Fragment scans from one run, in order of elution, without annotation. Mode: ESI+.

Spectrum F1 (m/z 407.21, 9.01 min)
[119.0856,439]  [227.1063,480]  [255.1379,508]  [264.2672,517]  [269.1531,487]  [315.1595,404]  [329.1739,571]  [375.1815,442]  [389.1945,462]  [407.2092,999]

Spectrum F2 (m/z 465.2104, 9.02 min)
[109.0648,603]  [119.0854,670]  [135.0805,640]  [147.0806,625]  [239.1058,548]  [295.1324,615]  [313.1433,678]  [355.1519,506]  [433.1840,882]  [447.3465,999]

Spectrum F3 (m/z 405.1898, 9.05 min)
[107.0856,88]  [119.0859,92]  [267.1383,97]  [285.1476,95]  [299.1643,93]  [327.1589,140]  [345.1703,97]  [373.1647,123]  [387.1773,91]  [405.1889,999]

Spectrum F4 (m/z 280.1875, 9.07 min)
[97.0756,20]  [203.1060,35]  [220.1343,93]  [248.1290,121]  [248.1647,27]  [280.1876,999]

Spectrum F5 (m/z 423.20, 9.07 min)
[171.1170,731]  [197.1326,591]  [267.1369,683]  [285.1473,897]  [313.1432,643]  [327.1588,642]  [331.1536,753]  [363.1809,692]  [387.1797,970]  [391.1753,999]

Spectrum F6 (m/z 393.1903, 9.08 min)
[157.1015,189]  [199.1110,211]  [241.1227,241]  [255.1363,215]  [301.1432,245]  [315.1584,337]  [333.1684,209]  [343.1536,254]  [361.1650,216]  [393.1897,999]

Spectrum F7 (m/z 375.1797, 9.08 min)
[199.1125,116]  [237.1269,153]  [255.1373,136]  [269.1538,154]  [297.1472,199]  [315.1580,122]  [329.1745,112]  [343.1545,134]  [357.1671,160]  [375.1782,999]

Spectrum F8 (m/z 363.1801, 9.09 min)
[225.1275,168]  [243.1369,205]  [257.1540,179]  [271.1326,217]  [285.1478,290]  [303.1589,231]  [313.1424,178]  [331.1532,224]  [345.1693,257]  [363.1783,999]

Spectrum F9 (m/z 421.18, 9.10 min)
[119.0851,78]  [241.1215,77]  [283.1313,127]  [297.1471,97]  [329.1366,89]  [343.1523,96]  [385.1606,91]  [389.1530,106]  [389.1946,79]  [421.1815,999]

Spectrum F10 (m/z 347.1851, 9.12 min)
[159.1167,259]  [171.1168,255]  [183.1166,329]  [255.1742,315]  [283.1684,420]  [301.1793,550]  [311.1629,262]  [315.1585,272]  [329.1741,361]  [347.1855,999]

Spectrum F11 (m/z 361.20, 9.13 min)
[107.0855,335]  [241.1221,365]  [255.1381,300]  [283.1690,549]  [301.1790,330]  [311.1635,407]  [329.1375,302]  [329.1744,586]  [343.1906,322]  [361.2009,999]

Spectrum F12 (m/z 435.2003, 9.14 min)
[95.0854,80]  [157.1016,84]  [237.1268,79]  [283.1325,85]  [297.1478,83]  [325.1422,86]  [399.1773,119]  [403.1703,131]  [417.1875,91]  [435.2065,999]

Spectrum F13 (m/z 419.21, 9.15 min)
[95.0854,136]  [157.1010,142]  [171.1170,121]  [225.1274,125]  [267.1381,123]  [281.1534,150]  [309.1483,157]  [327.1585,165]  [341.1744,184]  [419.2074,999]

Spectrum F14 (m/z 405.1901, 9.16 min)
[229.1221,77]  [267.1378,78]  [271.1329,78]  [295.1328,94]  [299.1641,79]  [313.1430,78]  [327.1589,112]  [345.1700,114]  [373.1626,123]  [405.1891,999]

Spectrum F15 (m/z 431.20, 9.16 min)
[93.0701,757]  [107.0856,920]  [133.1013,819]  [169.1015,858]  [171.1171,839]  [339.1593,847]  [353.1747,836]  [371.1858,742]  [399.1790,999]  [413.1937,847]

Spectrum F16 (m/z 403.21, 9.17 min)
[107.0859,164]  [109.0649,159]  [119.0857,148]  [183.1172,138]  [251.1431,137]  [325.1792,213]  [357.2070,176]  [371.1847,137]  [385.1996,202]  [403.2125,999]

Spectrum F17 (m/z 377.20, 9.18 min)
[257.1529,349]  [271.1685,360]  [281.1521,418]  [285.1481,346]  [299.1637,702]  [317.1376,347]  [327.1592,459]  [345.1696,522]  [359.1851,509]  [377.1956,999]

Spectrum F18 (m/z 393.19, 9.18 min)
[241.1223,223]  [255.1367,265]  [283.1329,193]  [301.1432,232]  [315.1579,206]  [333.1691,202]  [343.1537,194]  [361.1634,276]  [375.1790,191]  [393.1945,999]

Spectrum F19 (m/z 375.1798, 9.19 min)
[213.1273,121]  [255.1379,171]  [269.1537,134]  [283.1319,140]  [297.1479,197]  [315.1581,173]  [329.1747,124]  [343.1532,228]  [357.1713,128]  [375.1783,999]

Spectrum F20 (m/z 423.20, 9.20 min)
[225.1269,723]  [253.1225,830]  [257.1536,648]  [271.1330,930]  [285.1479,726]  [313.1424,999]  [331.1532,793]  [345.1705,993]  [387.1812,918]  [391.1759,965]

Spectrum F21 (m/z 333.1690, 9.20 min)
[199.1116,246]  [213.1271,232]  [227.1071,271]  [255.1380,244]  [273.1484,296]  [287.1636,232]  [301.1429,254]  [315.1586,238]  [315.1956,275]  [333.1679,999]

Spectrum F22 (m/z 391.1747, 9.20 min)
[145.1011,44]  [149.0233,999]  [157.1013,44]  [167.0339,96]  [183.1166,47]  [211.1119,43]  [299.1272,48]  [313.1418,56]  [313.1786,62]  [391.1727,422]

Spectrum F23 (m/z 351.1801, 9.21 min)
[107.0854,306]  [213.1277,332]  [217.1222,346]  [235.1324,962]  [241.1215,332]  [245.1530,343]  [259.1322,310]  [273.1484,527]  [319.1537,341]  [351.1772,999]

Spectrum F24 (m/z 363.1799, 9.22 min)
[211.1120,156]  [229.1227,154]  [243.1375,244]  [257.1543,159]  [271.1337,155]  [285.1483,280]  [303.1584,239]  [331.1530,241]  [345.1693,176]  [363.1789,999]

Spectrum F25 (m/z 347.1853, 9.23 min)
[227.1068,231]  [227.1421,233]  [269.1532,356]  [287.1270,251]  [287.1637,322]  [301.1788,300]  [315.1219,225]  [315.1586,398]  [329.1745,363]  [347.1844,999]

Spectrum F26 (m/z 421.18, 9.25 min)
[269.1170,85]  [283.1317,116]  [311.1638,88]  [329.1742,88]  [343.1523,96]  [343.1912,106]  [361.1639,91]  [371.1848,92]  [389.1576,93]  [421.1828,999]

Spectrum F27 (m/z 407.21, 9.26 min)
[205.0836,700]  [241.1223,472]  [269.1534,464]  [287.1637,334]  [315.1583,354]  [329.1743,427]  [375.1395,341]  [375.1786,391]  [389.1937,384]  [407.2086,999]

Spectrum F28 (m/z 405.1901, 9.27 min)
[119.0856,88]  [253.1222,92]  [267.1372,107]  [285.1483,94]  [289.1408,127]  [313.1424,104]  [327.1581,109]  [345.1698,114]  [373.1663,128]  [405.1889,999]

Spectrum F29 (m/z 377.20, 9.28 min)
[171.1167,278]  [239.1427,360]  [257.1533,377]  [267.1373,310]  [285.1486,358]  [299.1635,543]  [327.1579,400]  [345.1696,448]  [359.1849,332]  [377.1954,999]

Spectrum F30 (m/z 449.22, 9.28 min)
[107.0856,141]  [119.0854,132]  [133.1009,123]  [353.1750,134]  [371.1855,126]  [413.1559,118]  [413.2024,140]  [417.1898,150]  [447.3473,155]  [449.2187,999]

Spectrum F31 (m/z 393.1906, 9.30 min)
[189.1235,188]  [241.1227,186]  [255.1374,219]  [273.1488,230]  [301.1436,241]  [315.1584,252]  [343.1536,173]  [357.1680,179]  [361.1637,256]  [393.1930,999]

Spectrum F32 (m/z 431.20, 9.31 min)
[119.0853,71]  [123.0804,53]  [157.1015,73]  [211.1118,58]  [339.1581,62]  [353.1747,92]  [357.1692,37]  [371.1855,59]  [399.1812,79]  [431.2045,999]

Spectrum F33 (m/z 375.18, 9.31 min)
[209.1319,97]  [223.1122,111]  [255.1379,121]  [269.1533,102]  [297.1479,165]  [297.1844,115]  [315.1588,139]  [329.1738,109]  [343.1538,115]  [375.1782,999]

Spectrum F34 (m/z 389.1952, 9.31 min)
[107.0853,110]  [157.1011,134]  [255.1375,105]  [283.1693,102]  [297.1479,102]  [311.1637,130]  [329.1741,121]  [357.1685,171]  [371.1850,122]  [389.1942,999]

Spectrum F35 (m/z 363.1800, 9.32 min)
[225.1273,216]  [239.1431,206]  [243.1372,243]  [257.1537,198]  [271.1327,217]  [285.1478,308]  [303.1579,253]  [331.1533,276]  [345.1693,192]  [363.1784,999]

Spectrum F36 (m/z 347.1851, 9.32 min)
[227.1428,245]  [241.1579,189]  [269.1534,354]  [283.1688,193]  [287.1271,206]  [287.1631,351]  [301.1786,237]  [315.1579,271]  [329.1743,308]  [347.1844,999]

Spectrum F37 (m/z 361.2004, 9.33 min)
[241.1219,285]  [269.1514,267]  [283.1326,301]  [283.1684,494]  [301.1435,437]  [301.1798,307]  [315.1956,320]  [329.1752,406]  [343.1904,356]  [361.2008,999]

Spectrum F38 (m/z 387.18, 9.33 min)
[121.1013,59]  [183.1172,77]  [195.1173,60]  [229.1223,61]  [281.1540,59]  [309.1487,69]  [355.1531,64]  [369.1691,66]  [369.2065,73]  [387.1781,999]

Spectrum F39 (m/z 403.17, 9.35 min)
[119.0856,80]  [279.1744,75]  [297.1846,80]  [311.1632,79]  [325.1789,98]  [343.1544,80]  [371.1460,104]  [371.1862,97]  [385.1995,115]  [403.1714,999]

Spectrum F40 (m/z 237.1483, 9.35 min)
[83.0856,60]  [85.0285,103]  [95.0854,46]  [109.0648,49]  [113.0233,999]  [125.1324,155]  [137.0597,112]  [155.0703,89]  [237.1482,246]

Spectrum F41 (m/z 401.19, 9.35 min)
[109.0648,71]  [173.0959,78]  [185.0963,62]  [199.1115,60]  [241.1220,67]  [281.1526,76]  [365.1557,101]  [369.1710,114]  [383.1844,77]  [401.1946,999]

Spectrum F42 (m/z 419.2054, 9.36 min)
[145.1011,98]  [281.1534,127]  [299.1637,102]  [327.1585,100]  [341.1740,131]  [369.1704,118]  [383.1830,99]  [387.1837,142]  [401.1947,127]  [419.2053,999]

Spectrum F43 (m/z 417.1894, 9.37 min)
[107.0854,56]  [171.1168,56]  [187.1117,52]  [229.1221,57]  [285.1479,54]  [325.1428,55]  [339.1949,63]  [385.1628,63]  [399.2181,74]  [417.1882,999]

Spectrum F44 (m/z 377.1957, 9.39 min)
[225.1281,274]  [257.1536,359]  [271.1679,277]  [285.1478,360]  [299.1636,518]  [317.1743,279]  [327.1588,303]  [345.1701,553]  [359.1851,318]  [377.1957,999]

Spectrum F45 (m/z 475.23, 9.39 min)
[107.0853,788]  [123.0803,440]  [133.1008,961]  [145.1012,942]  [157.1016,687]  [159.1170,449]  [173.0962,460]  [199.1118,461]  [397.2025,757]  [447.3448,999]

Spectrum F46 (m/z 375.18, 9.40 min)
[171.1173,93]  [255.1377,120]  [269.1533,100]  [283.1326,118]  [297.1478,129]  [297.1839,101]  [315.1580,121]  [343.1523,142]  [357.1708,116]  [375.1780,999]

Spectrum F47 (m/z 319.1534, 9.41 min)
[171.1167,338]  [199.1118,408]  [213.1278,362]  [241.1221,349]  [259.1328,391]  [273.1849,325]  [287.1274,801]  [301.1791,389]  [305.1375,607]  [319.1521,999]

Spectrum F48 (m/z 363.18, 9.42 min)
[183.1172,204]  [225.1280,231]  [229.1225,211]  [257.1542,203]  [271.1327,270]  [285.1482,310]  [303.1584,286]  [313.1416,211]  [331.1532,276]  [363.1785,999]

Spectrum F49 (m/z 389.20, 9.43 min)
[251.1427,100]  [269.1537,110]  [283.1692,127]  [311.1630,118]  [329.1741,112]  [343.1913,103]  [357.1699,114]  [371.1846,103]  [371.2240,97]  [389.1949,999]

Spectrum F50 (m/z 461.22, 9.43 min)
[95.0492,81]  [95.0855,83]  [107.0856,88]  [109.0650,80]  [119.0856,83]  [135.0808,81]  [157.1013,74]  [429.1892,87]  [447.3461,120]  [461.2255,999]

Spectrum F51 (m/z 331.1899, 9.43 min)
[105.0332,240]  [157.1013,231]  [197.1328,236]  [211.1113,268]  [225.1282,260]  [271.1341,306]  [271.1680,354]  [285.1838,296]  [313.1791,403]  [331.1899,999]

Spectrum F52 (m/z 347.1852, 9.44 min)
[191.1063,274]  [199.1116,237]  [227.1074,269]  [227.1435,250]  [269.1533,355]  [287.1273,302]  [287.1634,250]  [301.1798,282]  [329.1747,324]  [347.1843,999]

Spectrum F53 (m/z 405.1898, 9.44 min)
[225.1280,69]  [267.1377,76]  [285.1480,71]  [295.1688,69]  [313.1429,87]  [327.1588,71]  [345.1699,108]  [369.1679,75]  [373.1630,101]  [405.1890,999]

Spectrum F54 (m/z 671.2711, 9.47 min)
[212.1067,128]  [239.1175,117]  [241.1331,46]  [254.1046,119]  [267.1123,999]  [284.1154,75]  [285.1220,124]  [339.0953,77]  [387.1542,52]  [413.1330,89]

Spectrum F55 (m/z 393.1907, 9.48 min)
[107.0854,132]  [213.1272,160]  [241.1232,158]  [255.1382,212]  [283.1324,174]  [315.1581,193]  [343.1545,148]  [357.1678,142]  [361.1635,213]  [393.1902,999]

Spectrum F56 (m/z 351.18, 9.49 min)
[185.1326,319]  [213.1271,399]  [231.1376,324]  [241.1221,314]  [259.1325,444]  [273.1487,474]  [291.1576,521]  [316.1984,550]  [319.1536,410]  [351.1833,999]

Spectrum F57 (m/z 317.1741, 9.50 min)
[171.1167,150]  [197.1326,145]  [211.1479,140]  [243.1378,127]  [253.1586,124]  [257.1165,139]  [257.1531,208]  [271.1691,280]  [299.1637,263]  [317.1740,999]

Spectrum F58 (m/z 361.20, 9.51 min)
[223.1483,262]  [241.1223,329]  [255.1377,288]  [269.1536,338]  [283.1691,374]  [301.1430,384]  [301.1793,378]  [329.1749,319]  [343.1911,404]  [361.2007,999]

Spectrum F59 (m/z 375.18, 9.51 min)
[95.0856,107]  [237.1269,107]  [255.1386,141]  [269.1534,122]  [283.1328,126]  [297.1480,145]  [315.1582,187]  [343.1539,159]  [357.2065,130]  [375.1783,999]

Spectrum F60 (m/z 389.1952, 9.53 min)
[255.1381,84]  [269.1527,111]  [283.1688,119]  [297.1487,94]  [311.1636,114]  [315.1581,101]  [329.1744,133]  [357.1697,141]  [371.1842,92]  [389.1942,999]

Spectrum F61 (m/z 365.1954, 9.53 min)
[213.1281,514]  [227.1424,594]  [255.1380,655]  [259.1701,551]  [273.1485,691]  [287.1637,999]  [315.1586,638]  [329.1740,656]  [333.1683,573]  [347.1853,544]

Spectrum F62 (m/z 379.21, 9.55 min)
[199.1114,586]  [227.1072,610]  [241.1223,764]  [287.1631,687]  [301.1793,999]  [319.1531,589]  [329.1747,873]  [347.1494,631]  [347.1859,641]  [361.2009,783]

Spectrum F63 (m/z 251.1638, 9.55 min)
[131.0854,84]  [145.1011,114]  [173.1324,535]  [191.1429,92]  [219.1380,999]

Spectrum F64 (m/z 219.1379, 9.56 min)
[105.0698,55]  [119.0854,68]  [131.0855,248]  [145.1011,323]  [158.1094,57]  [159.0807,59]  [159.1167,72]  [173.1325,999]  [191.1429,169]  [219.1380,753]

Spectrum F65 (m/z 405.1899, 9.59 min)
[93.0699,88]  [123.0801,77]  [225.1272,80]  [295.1326,92]  [327.1590,100]  [327.1956,111]  [369.1690,84]  [373.1610,131]  [387.2176,81]  [405.1887,999]

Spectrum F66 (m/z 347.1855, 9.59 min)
[121.1014,179]  [133.1014,186]  [171.1169,209]  [227.1074,226]  [255.1386,236]  [269.1534,279]  [287.1638,265]  [315.1583,337]  [329.1743,243]  [347.1848,999]

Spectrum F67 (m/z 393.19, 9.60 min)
[171.1171,160]  [241.1231,151]  [255.1381,170]  [283.1329,160]  [301.1430,220]  [315.1587,189]  [319.1537,144]  [357.1681,162]  [361.1634,175]  [393.1906,999]

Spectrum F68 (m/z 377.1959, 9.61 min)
[197.1326,210]  [243.1382,210]  [271.1685,219]  [285.1486,247]  [299.1638,350]  [317.1743,282]  [327.1587,236]  [345.1698,369]  [359.1852,230]  [377.1951,999]

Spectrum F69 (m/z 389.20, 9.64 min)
[93.0700,547]  [145.1013,543]  [251.1434,663]  [269.1534,957]  [283.1688,649]  [311.1643,821]  [329.1743,999]  [357.1689,969]  [371.1835,542]  [371.2231,708]

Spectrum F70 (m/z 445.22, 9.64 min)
[107.0854,134]  [119.0856,137]  [123.0805,107]  [133.1017,105]  [145.1014,120]  [161.0959,102]  [171.1173,136]  [367.1906,117]  [427.2094,106]  [445.2240,999]

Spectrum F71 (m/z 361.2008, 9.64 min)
[227.1428,227]  [241.1211,264]  [255.1369,224]  [269.1546,261]  [283.1688,418]  [301.1796,355]  [311.1635,228]  [329.1751,352]  [343.1910,394]  [361.2007,999]

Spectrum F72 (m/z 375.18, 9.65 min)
[241.1217,121]  [255.1383,189]  [269.1536,144]  [283.1323,126]  [297.1484,166]  [315.1589,209]  [343.1550,175]  [343.1875,154]  [357.2068,152]  [375.1778,999]

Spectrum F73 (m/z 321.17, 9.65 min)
[159.1172,333]  [187.1122,432]  [201.1281,368]  [229.1221,398]  [243.1383,396]  [261.1488,422]  [289.1446,340]  [303.1579,325]  [303.1955,353]  [321.1682,999]

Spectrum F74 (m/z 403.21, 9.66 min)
[119.0857,119]  [227.1426,108]  [255.1381,124]  [343.1903,129]  [357.2058,114]  [367.1515,185]  [371.1447,146]  [371.1873,118]  [385.2010,117]  [403.2116,999]

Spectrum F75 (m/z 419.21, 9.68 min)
[119.0855,83]  [145.1013,80]  [267.1383,92]  [281.1543,88]  [327.1592,89]  [341.1748,82]  [383.1849,127]  [387.1794,114]  [404.0594,84]  [419.2105,999]

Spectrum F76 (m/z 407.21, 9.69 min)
[255.1390,264]  [269.1530,251]  [297.1479,217]  [315.1587,382]  [329.1747,309]  [347.1865,250]  [371.1439,229]  [371.1863,242]  [375.1795,301]  [407.2129,999]

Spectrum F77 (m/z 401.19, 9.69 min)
[107.0855,56]  [119.0858,72]  [171.1170,57]  [225.1280,54]  [253.1224,58]  [323.1638,74]  [341.1757,67]  [369.1688,75]  [383.2247,59]  [401.1941,999]

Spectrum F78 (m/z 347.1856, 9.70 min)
[157.1014,246]  [171.1172,233]  [227.1433,227]  [245.1166,364]  [255.1368,280]  [269.1544,251]  [287.1642,318]  [315.1591,401]  [329.1745,296]  [347.1852,999]

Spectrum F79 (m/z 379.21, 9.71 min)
[119.0855,782]  [159.1166,797]  [171.1172,913]  [175.1118,764]  [199.1121,955]  [213.1269,757]  [269.1539,935]  [287.1636,848]  [301.1797,970]  [347.1860,999]

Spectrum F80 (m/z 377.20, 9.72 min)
[107.0855,271]  [121.1012,233]  [135.1169,385]  [136.1205,307]  [243.1381,228]  [285.1481,290]  [299.1637,339]  [317.1741,253]  [345.1692,276]  [377.1945,999]

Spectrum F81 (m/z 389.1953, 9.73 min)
[95.0856,83]  [251.1421,89]  [297.1483,100]  [311.1636,137]  [329.1374,85]  [329.1751,125]  [357.1696,157]  [371.1860,88]  [371.2226,81]  [389.1940,999]

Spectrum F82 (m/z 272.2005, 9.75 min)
[145.1015,16]  [174.1282,210]  [199.1356,157]  [212.1149,20]  [212.1528,15]  [214.1308,26]  [214.1588,290]  [215.1665,72]  [254.2474,23]  [272.2004,999]

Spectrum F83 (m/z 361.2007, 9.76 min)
[119.0859,168]  [157.1012,169]  [241.1225,220]  [255.1382,171]  [269.1532,222]  [283.1690,300]  [301.1801,268]  [329.1750,406]  [343.1908,213]  [361.2004,999]

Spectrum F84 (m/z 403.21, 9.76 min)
[107.0857,77]  [119.0857,77]  [133.1015,74]  [159.1168,69]  [269.1529,69]  [283.1696,72]  [311.1634,92]  [325.1792,91]  [371.1851,108]  [403.2101,999]

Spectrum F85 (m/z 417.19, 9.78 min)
[119.0858,64]  [121.1011,58]  [171.1166,56]  [255.1382,58]  [325.1802,59]  [343.1900,56]  [381.1677,64]  [385.1622,82]  [385.2032,99]  [417.1885,999]

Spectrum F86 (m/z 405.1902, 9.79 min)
[84.0808,100]  [119.0855,76]  [133.1010,75]  [225.1269,78]  [331.3091,84]  [367.2874,114]  [369.1656,97]  [369.2873,84]  [373.1605,97]  [405.1866,999]

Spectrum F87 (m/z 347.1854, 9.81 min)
[107.0856,204]  [213.1282,200]  [227.1441,229]  [255.1376,299]  [269.1536,315]  [283.1693,235]  [287.1640,350]  [315.1584,440]  [329.1739,255]  [347.1845,999]

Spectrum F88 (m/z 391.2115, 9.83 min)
[149.0234,999]  [167.0341,92]  [299.1638,55]  [313.1793,56]  [331.1527,55]  [331.1909,68]  [341.1748,51]  [355.1514,46]  [359.1861,87]  [391.2106,186]

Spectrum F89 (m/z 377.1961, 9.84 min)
[225.1269,272]  [239.1435,274]  [257.1539,263]  [271.1690,259]  [285.1480,304]  [299.1635,282]  [317.1748,275]  [327.1592,247]  [345.1698,429]  [377.1939,999]

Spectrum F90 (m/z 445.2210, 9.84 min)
[95.0854,701]  [105.0699,701]  [107.0856,689]  [119.0854,792]  [133.1012,831]  [135.0808,675]  [145.1013,743]  [173.0964,642]  [409.1977,864]  [413.1956,999]

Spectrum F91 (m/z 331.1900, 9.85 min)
[197.1325,191]  [239.1426,284]  [253.1584,181]  [257.1534,284]  [271.1325,225]  [271.1692,366]  [285.1841,268]  [299.1637,282]  [313.1795,311]  [331.1894,999]

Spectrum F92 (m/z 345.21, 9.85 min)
[171.1168,216]  [183.1170,255]  [215.1065,202]  [225.1282,251]  [285.1481,374]  [285.1841,242]  [313.1433,277]  [327.1578,228]  [327.1953,266]  [345.2057,999]

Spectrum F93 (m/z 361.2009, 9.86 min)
[209.1325,237]  [227.1072,238]  [241.1235,223]  [269.1533,333]  [283.1687,327]  [287.1635,223]  [301.1793,400]  [329.1747,449]  [343.1915,258]  [361.2004,999]

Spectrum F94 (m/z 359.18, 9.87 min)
[183.1170,104]  [211.1118,108]  [239.1436,150]  [267.1378,198]  [281.1528,162]  [299.1634,175]  [313.1793,117]  [327.1601,199]  [341.1743,98]  [359.1842,999]

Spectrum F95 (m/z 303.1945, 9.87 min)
[95.0854,76]  [123.0805,126]  [133.1013,82]  [151.0754,173]  [183.1169,73]  [189.1272,85]  [207.1373,84]  [243.1380,103]  [285.1836,100]  [303.1943,999]

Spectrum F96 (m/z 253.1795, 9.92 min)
[95.0491,42]  [97.0284,80]  [123.0440,84]  [141.0546,450]  [179.1066,169]  [197.1172,999]  [253.1798,149]

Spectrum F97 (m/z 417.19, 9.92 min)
[105.0701,60]  [107.0857,62]  [119.0857,70]  [339.1960,81]  [357.1688,53]  [357.2059,61]  [381.1676,77]  [385.2016,77]  [399.2184,59]  [417.1878,999]

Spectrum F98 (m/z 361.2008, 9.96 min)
[119.0857,169]  [145.1012,167]  [159.1167,229]  [241.1228,165]  [269.1537,345]  [283.1693,268]  [287.1636,198]  [301.1793,282]  [329.1752,359]  [361.2000,999]

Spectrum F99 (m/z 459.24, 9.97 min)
[81.0699,128]  [95.0854,124]  [105.0700,122]  [109.0650,123]  [119.0857,136]  [159.1169,124]  [173.0963,120]  [427.2100,134]  [447.3466,175]  [459.2412,999]

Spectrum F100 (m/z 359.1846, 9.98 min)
[211.1481,135]  [225.1277,145]  [239.1429,189]  [267.1378,215]  [281.1527,157]  [299.1637,226]  [327.1588,229]  [341.1739,151]  [341.2143,138]  [359.1837,999]

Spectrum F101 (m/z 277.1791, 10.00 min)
[147.0440,823]  [165.0547,999]  [203.1065,214]  [221.1173,453]  [259.1690,53]  [277.1788,43]

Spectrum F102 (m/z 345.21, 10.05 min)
[121.1011,284]  [183.1172,252]  [267.1736,238]  [271.0871,241]  [285.1486,358]  [285.1843,268]  [299.2005,232]  [313.1793,335]  [327.1958,313]  [345.2060,999]

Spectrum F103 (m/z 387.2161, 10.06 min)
[95.0856,118]  [107.0856,113]  [119.0856,163]  [121.1013,108]  [171.1168,105]  [309.1841,158]  [327.1582,176]  [355.1900,149]  [369.2799,103]  [387.2161,999]

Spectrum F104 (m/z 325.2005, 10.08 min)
[111.0439,50]  [153.0545,82]  [181.0495,50]  [191.1066,52]  [209.1172,999]  [237.1120,855]  [269.1379,184]  [293.1746,73]

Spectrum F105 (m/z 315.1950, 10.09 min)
[109.1011,290]  [145.1007,149]  [195.1169,159]  [241.0820,166]  [241.1229,183]  [255.1383,302]  [255.1741,183]  [283.1324,157]  [297.1845,273]  [315.1950,999]

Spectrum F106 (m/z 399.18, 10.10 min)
[95.0855,95]  [119.0854,109]  [129.0549,73]  [135.0804,81]  [173.0965,76]  [363.1786,85]  [367.1518,98]  [367.1917,112]  [381.3159,111]  [399.1770,999]

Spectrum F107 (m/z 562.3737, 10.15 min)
[104.1069,999]  [132.1019,186]  [562.3740,699]

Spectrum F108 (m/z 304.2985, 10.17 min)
[91.0542,433]  [212.2373,248]  [304.2992,999]

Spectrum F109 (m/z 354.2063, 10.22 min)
[103.0749,169]  [119.0860,31]  [254.1199,39]  [266.1167,32]  [280.1336,35]  [290.1889,39]  [308.2011,95]  [318.1843,31]  [336.1956,470]  [354.2079,999]

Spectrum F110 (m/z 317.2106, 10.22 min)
[121.1011,209]  [197.1331,280]  [211.1479,213]  [235.1694,242]  [243.1380,206]  [257.1537,376]  [271.2054,242]  [285.1482,228]  [299.2000,241]  [317.2109,999]

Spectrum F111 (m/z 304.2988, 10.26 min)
[80.0495,18]  [91.0542,365]  [212.2372,202]  [304.2991,999]

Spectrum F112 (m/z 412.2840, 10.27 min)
[96.0809,234]  [112.0756,210]  [121.1012,76]  [126.0912,170]  [171.1169,77]  [229.1950,95]  [371.1798,107]  [376.2635,105]  [394.2757,121]  [412.2843,999]

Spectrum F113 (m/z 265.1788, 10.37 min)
[95.0855,91]  [109.1012,442]  [123.1168,140]  [133.1011,73]  [151.0754,128]  [177.0909,109]  [187.1481,86]  [189.1637,92]  [215.1434,96]  [233.1536,999]

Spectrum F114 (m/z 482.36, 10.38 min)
[86.0965,94]  [104.1069,999]  [124.9998,54]  [184.0732,130]  [482.3604,204]

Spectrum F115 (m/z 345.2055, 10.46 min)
[93.0700,173]  [183.1162,165]  [197.1322,162]  [225.1276,157]  [239.1796,165]  [267.1741,537]  [285.1840,162]  [313.1793,195]  [327.1956,355]  [345.2060,999]

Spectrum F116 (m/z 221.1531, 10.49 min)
[107.0855,91]  [119.0856,50]  [147.0805,61]  [153.0910,255]  [165.0911,301]  [179.1432,81]  [185.1322,44]  [193.1586,385]  [203.1431,120]  [221.1537,999]

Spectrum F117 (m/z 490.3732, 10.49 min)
[104.1069,940]  [132.1018,177]  [490.3735,999]

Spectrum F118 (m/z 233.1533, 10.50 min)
[109.0283,961]  [111.0441,50]  [123.1168,65]  [131.0854,44]  [151.1116,46]  [159.1167,46]  [173.1321,45]  [217.1592,51]  [233.1536,999]

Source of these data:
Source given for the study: environmental samples
MS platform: Q Exactive
Preparation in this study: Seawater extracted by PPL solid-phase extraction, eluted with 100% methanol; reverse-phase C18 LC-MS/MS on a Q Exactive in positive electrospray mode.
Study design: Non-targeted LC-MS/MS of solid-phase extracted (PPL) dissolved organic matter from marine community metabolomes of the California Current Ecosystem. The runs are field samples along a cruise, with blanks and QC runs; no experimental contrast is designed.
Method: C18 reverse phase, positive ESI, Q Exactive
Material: seawater dissolved organic matter
Extract: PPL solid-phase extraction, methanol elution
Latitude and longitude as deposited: 34.85 N, 121.42 W
Study: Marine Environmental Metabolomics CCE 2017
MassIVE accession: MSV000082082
